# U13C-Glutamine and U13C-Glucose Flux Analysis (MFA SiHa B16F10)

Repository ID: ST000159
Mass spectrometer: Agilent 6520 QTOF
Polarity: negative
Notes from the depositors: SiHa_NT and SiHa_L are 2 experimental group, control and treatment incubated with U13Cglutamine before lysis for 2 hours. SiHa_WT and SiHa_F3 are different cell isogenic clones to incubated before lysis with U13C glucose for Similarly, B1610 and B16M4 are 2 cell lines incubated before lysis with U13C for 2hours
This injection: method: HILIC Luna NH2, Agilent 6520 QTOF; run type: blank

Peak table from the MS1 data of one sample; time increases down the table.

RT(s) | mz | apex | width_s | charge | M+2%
2037 | 277.120 | 1.2e3 | 32 | - | -
2037 | 266.153 | 1.1e3 | 45 | - | -
2038 | 286.913 | 1.1e3 | 16 | - | -
2038 | 370.866 | 1.1e3 | 11 | - | -
2038 | 120.033 | 9.6e2 | 7 | - | -
2040 | 345.014 | 1.3e3 | 97 | - | -
2040 | 395.869 | 9.9e2 | 36 | - | -
2041 | 361.188 | 1.2e3 | 37 | - | -
2042 | 195.034 | 1.3e3 | 18 | - | -
2043 | 442.873 | 9.6e2 | 22 | - | -
2044 | 982.998 | 1.6e3 | 54 | 1 | -
2045 | 294.890 | 1.2e3 | 12 | - | -
2046 | 249.037 | 1.8e3 | 9 | - | -
2047 | 214.916 | 9.6e2 | 20 | - | -
2048 | 261.127 | 1.2e3 | 30 | - | -
2048 | 356.000 | 1.0e3 | 28 | - | -
2048 | 212.078 | 1.0e3 | 22 | - | -
2049 | 465.151 | 1.4e3 | 11 | - | -
2049 | 202.055 | 1.3e3 | 76 | - | -
2049 | 264.007 | 1.1e3 | 21 | - | -
2050 | 192.070 | 1.7e3 | 66 | - | -
2050 | 120.036 | 1.1e3 | 23 | - | -
2052 | 409.240 | 1.4e3 | 16 | 1 | -
2053 | 210.930 | 1.7e3 | 11 | - | -
2053 | 195.038 | 1.4e3 | 9 | - | -
2054 | 389.020 | 1.0e3 | 53 | 1 | -
2055 | 435.083 | 1.7e3 | 4 | - | -
2055 | 272.104 | 1.3e3 | 16 | - | -
2055 | 290.060 | 1.2e3 | 43 | - | -
2056 | 249.036 | 1.9e3 | 45 | - | -
2056 | 234.925 | 1.3e3 | 41 | - | -
2056 | 294.892 | 1.1e3 | 5 | - | -
2056 | 314.905 | 1.1e3 | 99 | - | -
2057 | 434.972 | 1.4e3 | 55 | - | -
2057 | 370.866 | 1.2e3 | 9 | - | -
2058 | 465.159 | 1.6e3 | 17 | - | -
2058 | 260.919 | 1.4e3 | 66 | - | -
2058 | 225.080 | 1.3e3 | 20 | - | -
2058 | 263.100 | 1.1e3 | 12 | - | -
2058 | 357.996 | 1.1e3 | 26 | - | -
2061 | 448.986 | 1.2e3 | 9 | - | -
2061 | 311.905 | 1.1e3 | 70 | - | -
2063 | 234.922 | 1.2e3 | 26 | - | -
2064 | 441.133 | 2.0e3 | 298 | - | -
2066 | 210.934 | 1.5e3 | 9 | - | -
2068 | 195.032 | 1.4e3 | 11 | - | -
2068 | 314.905 | 9.9e2 | 8 | - | -
2069 | 120.037 | 1.5e3 | 14 | - | -
2069 | 276.102 | 1.0e3 | 20 | - | -
2070 | 210.930 | 1.6e3 | 13 | - | -
2070 | 286.102 | 1.2e3 | 30 | - | -
2071 | 291.101 | 1.7e3 | 48 | - | -
2071 | 353.141 | 1.2e3 | 22 | - | -
2073 | 983.002 | 1.6e3 | 14 | - | -
2073 | 370.870 | 1.4e3 | 47 | - | -
2073 | 443.131 | 1.0e3 | 25 | - | -
2075 | 196.998 | 1.1e3 | 12 | - | -
2078 | 263.103 | 1.3e3 | 14 | - | -
2079 | 345.012 | 1.4e3 | 34 | - | -
2079 | 286.104 | 1.2e3 | 18 | - | -
2080 | 233.048 | 1.6e3 | 130 | - | -
2080 | 311.910 | 9.2e2 | 8 | - | -
2081 | 465.161 | 1.5e3 | 11 | - | -
2081 | 235.182 | 1.2e3 | 39 | - | -
2081 | 212.077 | 9.6e2 | 32 | - | -
2082 | 260.919 | 1.2e3 | 22 | - | -
2084 | 982.992 | 1.4e3 | 6 | 1 | -
2084 | 276.100 | 1.1e3 | 8 | - | -
2085 | 290.064 | 1.2e3 | 9 | - | -
2085 | 361.185 | 1.1e3 | 19 | - | -
2087 | 225.081 | 1.0e3 | 16 | - | -
2089 | 353.138 | 1.0e3 | 10 | - | -
2090 | 233.045 | 1.3e3 | 7 | - | -
2094 | 443.137 | 9.5e2 | 11 | - | -
